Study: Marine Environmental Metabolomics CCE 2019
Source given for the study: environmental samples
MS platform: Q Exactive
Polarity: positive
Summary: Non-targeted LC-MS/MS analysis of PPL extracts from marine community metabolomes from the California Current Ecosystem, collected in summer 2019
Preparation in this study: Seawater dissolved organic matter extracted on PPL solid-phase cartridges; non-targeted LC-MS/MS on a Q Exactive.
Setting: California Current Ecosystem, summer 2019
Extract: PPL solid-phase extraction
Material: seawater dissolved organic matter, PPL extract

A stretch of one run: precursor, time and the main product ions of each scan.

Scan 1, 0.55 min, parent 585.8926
* [84.960, 5.8]
* [134.999, 18.2]
* [136.997, 6.9]
* [153.010, 7.4]
* [162.994, 12.1]
* [172.978, 6.1]
* [190.989, 29.1]
* [191.990, 6.3]
* [192.986, 7.7]
* [200.973, 18.8]
* [202.972, 6.2]
* [218.984, 100.0]
* [219.985, 28.1]
* [220.981, 27.3]
* [242.000, 9.4]
* [528.333, 5.3]
* [530.809, 6.5]
* [537.337, 5.0]
* [539.803, 14.6]
* [540.309, 7.5]
* [548.799, 7.7]
* [549.304, 7.0]

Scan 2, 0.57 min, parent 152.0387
* [82.014, 2.7]
* [83.015, 8.4]
* [86.993, 3.7]
* [87.994, 8.9]
* [100.025, 14.4]
* [101.026, 47.4]
* [105.004, 10.4]
* [106.004, 27.0]
* [110.009, 2.5]
* [111.010, 11.0]
* [119.036, 8.3]
* [124.015, 2.8]
* [128.019, 18.5]
* [129.021, 100.0]
* [147.031, 8.7]

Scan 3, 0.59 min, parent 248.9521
* [80.948, 100.0]
* [82.945, 14.8]
* [96.922, 49.5]
* [100.025, 2.5]
* [102.022, 2.1]
* [128.019, 14.2]
* [130.017, 7.5]
* [180.895, 6.6]
* [202.921, 32.1]
* [220.931, 19.3]
* [225.936, 26.0]
* [238.941, 2.1]
* [243.947, 4.3]

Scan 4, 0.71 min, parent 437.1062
* [80.948, 100.0]
* [82.946, 40.0]
* [151.189, 4.9]
* [164.920, 7.8]
* [200.234, 5.5]
* [285.276, 5.1]
* [362.001, 6.1]
* [375.105, 9.5]
* [393.118, 6.2]
* [419.095, 20.3]
* [419.141, 10.7]

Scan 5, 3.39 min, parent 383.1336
* [213.091, 38.5]
* [215.107, 39.1]
* [227.107, 45.8]
* [229.122, 37.5]
* [231.101, 50.0]
* [245.117, 36.5]
* [255.102, 37.6]
* [257.117, 42.6]
* [259.095, 39.8]
* [273.113, 63.3]
* [301.108, 73.2]
* [301.144, 38.2]
* [319.120, 80.5]
* [320.115, 38.5]
* [329.103, 40.1]
* [337.130, 46.2]
* [347.114, 82.1]
* [348.108, 47.9]
* [365.126, 100.0]
* [366.115, 51.9]
* [366.164, 41.5]
* [383.139, 79.6]

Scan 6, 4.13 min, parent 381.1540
* [157.101, 38.4]
* [173.096, 40.0]
* [199.112, 39.2]
* [201.091, 43.4]
* [211.112, 42.0]
* [215.107, 46.1]
* [227.107, 42.3]
* [229.122, 56.6]
* [243.101, 46.2]
* [243.138, 36.4]
* [253.122, 42.4]
* [257.117, 55.4]
* [271.133, 56.8]
* [299.128, 86.4]
* [303.124, 38.1]
* [317.102, 48.8]
* [317.140, 90.9]
* [327.123, 37.8]
* [335.151, 51.0]
* [345.135, 86.6]
* [363.149, 100.0]
* [364.141, 50.3]

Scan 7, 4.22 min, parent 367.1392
* [171.117, 41.7]
* [173.096, 42.3]
* [187.112, 42.9]
* [201.091, 39.7]
* [213.128, 38.4]
* [215.106, 66.8]
* [229.122, 59.6]
* [243.101, 53.0]
* [257.117, 74.5]
* [259.132, 38.1]
* [275.128, 51.4]
* [285.112, 62.2]
* [285.149, 43.2]
* [303.123, 94.9]
* [303.160, 43.3]
* [321.135, 62.2]
* [322.139, 68.1]
* [331.118, 74.4]
* [331.155, 44.0]
* [349.131, 100.0]
* [349.169, 46.5]
* [367.144, 71.7]

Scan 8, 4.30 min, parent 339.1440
* [145.101, 46.2]
* [157.101, 44.8]
* [159.117, 51.2]
* [171.117, 35.3]
* [173.096, 54.5]
* [175.112, 36.5]
* [187.112, 58.9]
* [189.091, 35.3]
* [201.091, 46.0]
* [201.127, 36.5]
* [203.107, 38.0]
* [215.107, 62.7]
* [229.122, 79.0]
* [233.116, 51.3]
* [247.132, 47.8]
* [257.117, 69.8]
* [275.128, 98.0]
* [293.140, 48.7]
* [303.124, 84.1]
* [321.136, 100.0]
* [322.131, 54.3]
* [339.148, 68.8]

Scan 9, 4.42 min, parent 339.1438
* [145.101, 42.3]
* [157.101, 46.5]
* [159.117, 42.3]
* [173.096, 46.7]
* [187.112, 50.7]
* [201.091, 40.4]
* [201.127, 39.1]
* [215.107, 67.7]
* [229.122, 74.5]
* [231.137, 37.0]
* [233.116, 45.1]
* [247.133, 46.6]
* [257.118, 69.1]
* [261.113, 37.4]
* [275.128, 100.0]
* [293.140, 51.6]
* [303.124, 77.8]
* [303.160, 67.7]
* [321.137, 88.0]
* [321.172, 41.6]
* [322.131, 40.4]
* [339.148, 66.2]

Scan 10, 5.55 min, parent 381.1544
* [157.101, 42.0]
* [159.117, 39.3]
* [171.117, 44.5]
* [173.096, 40.1]
* [187.111, 35.3]
* [215.107, 40.3]
* [229.122, 53.6]
* [243.138, 42.8]
* [257.117, 46.8]
* [257.154, 34.8]
* [271.133, 64.9]
* [289.144, 50.2]
* [299.128, 62.1]
* [299.164, 64.1]
* [317.138, 100.0]
* [317.175, 50.2]
* [327.159, 40.0]
* [335.149, 48.3]
* [345.133, 61.7]
* [345.170, 68.8]
* [363.144, 84.9]
* [363.181, 49.2]

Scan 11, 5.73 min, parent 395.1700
* [109.065, 38.1]
* [145.101, 35.3]
* [157.101, 36.5]
* [171.117, 38.7]
* [225.127, 37.6]
* [229.122, 41.6]
* [243.138, 52.0]
* [257.153, 39.6]
* [267.138, 42.2]
* [271.133, 59.0]
* [285.149, 64.6]
* [303.159, 40.6]
* [313.143, 80.1]
* [317.139, 38.6]
* [331.154, 86.2]
* [341.138, 46.7]
* [349.165, 39.5]
* [359.149, 71.3]
* [360.149, 46.6]
* [377.158, 100.0]
* [378.160, 62.2]
* [395.168, 81.6]

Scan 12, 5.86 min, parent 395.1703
* [109.065, 36.5]
* [119.086, 35.1]
* [133.101, 36.1]
* [157.101, 39.0]
* [171.117, 34.9]
* [225.128, 37.7]
* [229.122, 40.3]
* [243.138, 47.8]
* [267.138, 36.8]
* [271.133, 53.5]
* [285.148, 56.6]
* [303.159, 39.5]
* [313.143, 77.1]
* [317.138, 35.3]
* [331.154, 90.9]
* [341.138, 39.5]
* [349.165, 49.5]
* [359.149, 80.0]
* [360.151, 49.9]
* [377.158, 100.0]
* [378.158, 52.4]
* [395.167, 73.1]

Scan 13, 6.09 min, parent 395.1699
* [107.086, 43.1]
* [145.101, 38.1]
* [157.101, 41.5]
* [159.117, 39.7]
* [171.117, 37.6]
* [225.128, 42.1]
* [229.122, 49.0]
* [243.138, 53.2]
* [257.154, 45.2]
* [271.133, 44.5]
* [285.149, 55.0]
* [303.159, 44.5]
* [313.144, 85.7]
* [313.180, 40.6]
* [331.154, 100.0]
* [349.163, 48.4]
* [359.149, 70.8]
* [359.186, 44.7]
* [360.149, 43.6]
* [377.156, 99.5]
* [378.158, 55.0]
* [395.167, 77.1]

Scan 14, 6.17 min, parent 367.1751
* [119.086, 34.1]
* [133.101, 33.9]
* [159.117, 38.0]
* [161.096, 37.8]
* [171.117, 34.4]
* [201.128, 36.1]
* [229.122, 37.3]
* [243.138, 64.2]
* [257.154, 55.5]
* [271.133, 33.6]
* [285.149, 81.7]
* [289.143, 39.3]
* [303.159, 90.6]
* [304.161, 39.0]
* [313.143, 33.3]
* [321.169, 41.2]
* [331.154, 84.8]
* [332.155, 39.9]
* [332.187, 93.3]
* [349.165, 100.0]
* [350.164, 63.1]
* [367.173, 52.3]

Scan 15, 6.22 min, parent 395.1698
* [109.065, 47.6]
* [171.117, 49.6]
* [215.107, 42.7]
* [225.128, 47.8]
* [229.123, 50.6]
* [243.137, 52.3]
* [257.153, 43.1]
* [267.138, 44.7]
* [271.133, 55.8]
* [285.149, 59.4]
* [289.144, 46.4]
* [313.143, 78.4]
* [313.180, 50.7]
* [331.154, 93.4]
* [349.164, 51.3]
* [359.149, 92.9]
* [359.187, 48.4]
* [360.151, 67.3]
* [377.155, 100.0]
* [377.206, 46.5]
* [378.158, 53.5]
* [395.166, 86.3]

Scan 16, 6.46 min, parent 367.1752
* [119.086, 44.1]
* [145.101, 40.5]
* [159.117, 44.2]
* [173.096, 39.2]
* [187.112, 38.9]
* [215.107, 49.8]
* [229.123, 38.2]
* [243.138, 58.5]
* [257.154, 54.1]
* [261.149, 38.4]
* [271.168, 41.0]
* [285.149, 76.9]
* [289.144, 49.3]
* [303.159, 93.8]
* [304.161, 41.7]
* [307.155, 39.8]
* [321.171, 62.0]
* [331.154, 72.0]
* [332.157, 62.6]
* [349.165, 100.0]
* [350.167, 82.4]
* [367.174, 51.2]

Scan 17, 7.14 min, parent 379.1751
* [107.086, 32.5]
* [119.086, 31.1]
* [133.101, 30.6]
* [157.101, 38.2]
* [159.117, 33.1]
* [171.117, 34.7]
* [255.138, 38.3]
* [269.154, 37.8]
* [273.149, 33.5]
* [287.165, 43.5]
* [297.149, 41.5]
* [301.144, 39.5]
* [315.160, 62.4]
* [319.155, 45.9]
* [333.170, 45.8]
* [343.155, 40.4]
* [343.191, 34.4]
* [344.157, 36.1]
* [361.165, 80.5]
* [361.203, 37.3]
* [362.164, 51.4]
* [379.171, 100.0]

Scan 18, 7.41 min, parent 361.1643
* [93.070, 11.4]
* [105.070, 12.3]
* [107.086, 11.7]
* [109.065, 11.3]
* [119.086, 13.4]
* [145.101, 14.6]
* [157.101, 14.7]
* [159.117, 14.4]
* [169.102, 11.4]
* [171.117, 12.9]
* [173.096, 12.0]
* [227.143, 14.2]
* [269.154, 18.7]
* [297.149, 28.9]
* [297.185, 18.0]
* [315.159, 26.9]
* [315.195, 16.2]
* [325.143, 16.5]
* [325.180, 13.8]
* [343.153, 35.6]
* [343.191, 35.3]
* [361.163, 100.0]

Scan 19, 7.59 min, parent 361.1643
* [81.070, 10.4]
* [107.086, 11.7]
* [121.102, 10.7]
* [135.081, 14.2]
* [145.101, 12.2]
* [157.100, 10.6]
* [159.117, 10.9]
* [171.117, 13.1]
* [195.117, 12.3]
* [255.138, 14.1]
* [269.154, 13.3]
* [283.137, 11.5]
* [283.165, 11.1]
* [297.148, 18.6]
* [297.185, 15.7]
* [315.158, 17.8]
* [315.195, 14.1]
* [325.143, 11.2]
* [325.180, 14.8]
* [343.153, 25.5]
* [343.191, 24.9]
* [361.163, 100.0]

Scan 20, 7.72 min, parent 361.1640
* [121.101, 12.6]
* [145.101, 12.3]
* [157.101, 13.3]
* [171.117, 12.2]
* [173.096, 13.1]
* [183.117, 12.8]
* [185.132, 11.4]
* [209.133, 14.3]
* [213.127, 16.1]
* [227.143, 12.2]
* [241.121, 11.8]
* [255.137, 19.0]
* [269.153, 13.5]
* [297.149, 21.3]
* [297.185, 22.0]
* [315.159, 20.6]
* [315.195, 19.3]
* [325.143, 12.0]
* [325.181, 17.9]
* [343.153, 27.9]
* [343.191, 32.6]
* [361.163, 100.0]

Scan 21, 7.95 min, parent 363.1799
* [107.086, 21.7]
* [109.101, 20.1]
* [119.086, 28.3]
* [145.101, 25.1]
* [157.101, 30.1]
* [159.117, 26.3]
* [171.116, 25.9]
* [197.132, 24.0]
* [239.144, 30.4]
* [243.138, 24.4]
* [253.159, 24.7]
* [257.154, 35.5]
* [271.170, 39.8]
* [281.154, 22.1]
* [285.149, 29.1]
* [299.165, 73.1]
* [303.160, 33.2]
* [317.175, 43.6]
* [327.160, 60.6]
* [345.170, 75.7]
* [345.208, 23.3]
* [363.178, 100.0]

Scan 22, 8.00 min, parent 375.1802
* [95.086, 10.0]
* [107.086, 12.5]
* [119.086, 12.5]
* [121.102, 10.2]
* [133.101, 12.8]
* [145.102, 11.8]
* [157.101, 12.4]
* [171.117, 13.3]
* [173.097, 9.6]
* [195.118, 9.9]
* [209.133, 12.5]
* [227.143, 10.0]
* [283.169, 14.0]
* [297.185, 9.5]
* [311.164, 14.1]
* [311.200, 15.1]
* [329.175, 18.1]
* [339.158, 10.0]
* [339.196, 13.8]
* [357.169, 26.6]
* [357.207, 23.6]
* [375.179, 100.0]

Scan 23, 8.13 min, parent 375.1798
* [95.086, 13.6]
* [107.086, 15.1]
* [119.086, 18.0]
* [121.101, 12.8]
* [133.101, 11.3]
* [145.102, 13.2]
* [147.117, 12.4]
* [157.102, 10.5]
* [171.117, 11.0]
* [173.097, 11.4]
* [213.128, 11.6]
* [255.138, 11.0]
* [269.154, 12.4]
* [283.170, 11.8]
* [297.148, 14.1]
* [311.165, 17.2]
* [311.201, 13.4]
* [329.175, 19.9]
* [339.196, 13.1]
* [357.169, 28.2]
* [357.207, 20.8]
* [375.178, 100.0]

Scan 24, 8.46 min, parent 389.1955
* [81.070, 9.9]
* [93.070, 12.3]
* [95.086, 11.4]
* [105.070, 9.5]
* [107.086, 9.8]
* [109.101, 8.9]
* [119.086, 10.0]
* [121.101, 8.4]
* [123.081, 9.4]
* [133.101, 13.0]
* [145.101, 13.7]
* [147.117, 9.2]
* [157.101, 10.1]
* [159.117, 11.2]
* [171.117, 10.2]
* [325.181, 16.0]
* [325.217, 9.3]
* [343.191, 12.5]
* [353.174, 9.6]
* [371.185, 24.8]
* [371.223, 12.9]
* [389.194, 100.0]

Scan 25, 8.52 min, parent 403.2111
* [81.071, 17.6]
* [93.070, 13.4]
* [95.050, 12.6]
* [95.086, 18.8]
* [97.065, 12.6]
* [105.070, 15.4]
* [107.086, 19.8]
* [119.086, 16.9]
* [121.102, 16.8]
* [133.102, 21.5]
* [147.081, 13.7]
* [157.101, 14.3]
* [159.117, 25.6]
* [171.118, 12.6]
* [173.097, 12.9]
* [209.133, 13.4]
* [339.196, 17.0]
* [357.206, 21.9]
* [358.202, 17.3]
* [367.191, 20.6]
* [385.199, 40.2]
* [403.217, 100.0]

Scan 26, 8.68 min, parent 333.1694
* [81.071, 31.3]
* [93.070, 27.3]
* [95.086, 41.1]
* [107.086, 34.4]
* [119.086, 25.4]
* [133.101, 24.5]
* [159.117, 27.0]
* [164.070, 25.5]
* [171.117, 36.0]
* [185.132, 26.3]
* [203.107, 41.6]
* [205.122, 27.4]
* [227.143, 25.2]
* [255.137, 25.1]
* [269.154, 30.6]
* [287.164, 35.4]
* [287.200, 28.4]
* [297.149, 24.5]
* [297.185, 38.9]
* [315.159, 53.8]
* [315.196, 53.6]
* [333.169, 100.0]

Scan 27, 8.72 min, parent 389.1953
* [93.071, 11.0]
* [95.086, 11.0]
* [105.070, 10.3]
* [107.086, 14.1]
* [109.102, 10.1]
* [119.086, 13.4]
* [121.102, 15.8]
* [133.101, 11.5]
* [159.117, 10.9]
* [171.117, 10.3]
* [173.096, 9.8]
* [197.132, 9.6]
* [203.107, 10.3]
* [311.164, 12.4]
* [325.179, 17.4]
* [325.215, 10.1]
* [343.190, 13.0]
* [353.174, 10.8]
* [353.211, 10.7]
* [371.182, 28.3]
* [371.227, 18.1]
* [389.193, 100.0]

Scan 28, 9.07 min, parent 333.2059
* [81.071, 36.0]
* [84.081, 23.2]
* [95.086, 43.7]
* [107.086, 47.4]
* [109.066, 22.2]
* [119.086, 32.4]
* [159.117, 29.2]
* [161.096, 23.7]
* [171.117, 24.5]
* [173.132, 23.0]
* [185.133, 22.3]
* [213.128, 25.3]
* [241.122, 29.0]
* [269.156, 27.2]
* [269.189, 28.1]
* [287.165, 40.0]
* [287.201, 54.5]
* [297.149, 23.8]
* [297.185, 34.0]
* [315.159, 50.0]
* [315.196, 60.5]
* [333.207, 100.0]

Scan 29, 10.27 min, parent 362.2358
* [81.070, 58.9]
* [85.102, 77.6]
* [95.086, 87.6]
* [100.076, 74.7]
* [104.968, 88.1]
* [105.001, 70.3]
* [105.071, 49.9]
* [109.065, 44.6]
* [109.102, 39.9]
* [119.086, 57.3]
* [121.102, 75.4]
* [122.979, 100.0]
* [133.066, 43.2]
* [133.101, 57.4]
* [135.081, 51.1]
* [159.117, 44.9]
* [171.116, 39.1]
* [199.148, 44.2]
* [299.202, 46.8]
* [327.194, 44.0]
* [344.229, 81.4]
* [345.207, 79.4]

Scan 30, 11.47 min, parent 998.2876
* [91.058, 76.5]
* [149.045, 19.8]
* [167.055, 26.4]
* [223.064, 15.9]
* [225.043, 24.8]
* [227.022, 6.3]
* [239.095, 10.2]
* [268.978, 20.8]
* [281.051, 12.5]
* [283.030, 6.5]
* [285.010, 68.3]
* [299.062, 80.5]
* [303.020, 14.5]
* [324.986, 5.0]
* [341.017, 9.0]
* [342.997, 6.3]
* [344.977, 6.5]
* [355.070, 100.0]
* [359.028, 80.1]
* [371.101, 18.4]
* [373.080, 12.4]
* [429.089, 25.0]

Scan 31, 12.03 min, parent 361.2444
* [85.102, 2.0]
* [102.953, 2.1]
* [104.968, 14.6]
* [122.979, 10.9]
* [221.132, 1.4]
* [264.151, 1.0]
* [361.245, 100.0]

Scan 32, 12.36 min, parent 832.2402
* [91.058, 63.1]
* [149.045, 21.3]
* [167.055, 33.6]
* [221.084, 23.4]
* [225.043, 25.2]
* [227.022, 5.2]
* [239.095, 50.8]
* [266.998, 3.0]
* [268.978, 12.1]
* [281.051, 13.8]
* [283.030, 6.9]
* [285.010, 40.0]
* [299.062, 89.3]
* [303.020, 8.0]
* [342.999, 3.3]
* [344.977, 18.4]
* [355.070, 100.0]
* [359.028, 26.2]
* [373.080, 12.3]
* [415.037, 10.6]
* [418.996, 7.2]
* [429.091, 6.6]

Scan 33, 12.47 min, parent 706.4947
* [251.047, 2.2]
* [327.078, 17.2]
* [383.141, 35.4]
* [439.203, 57.9]
* [495.266, 100.0]
* [551.329, 49.6]
* [607.391, 48.0]
* [663.453, 21.8]

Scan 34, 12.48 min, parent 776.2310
* [91.058, 57.8]
* [149.045, 13.8]
* [167.056, 23.7]
* [223.064, 32.1]
* [225.043, 22.1]
* [227.022, 5.1]
* [268.979, 16.4]
* [281.051, 11.5]
* [283.030, 6.5]
* [285.010, 54.5]
* [297.082, 7.5]
* [299.062, 79.3]
* [303.020, 12.5]
* [341.018, 6.0]
* [342.997, 6.4]
* [355.070, 100.0]
* [359.028, 55.0]
* [371.101, 25.5]
* [373.080, 13.4]
* [415.038, 5.7]
* [429.089, 25.9]
* [445.121, 5.4]
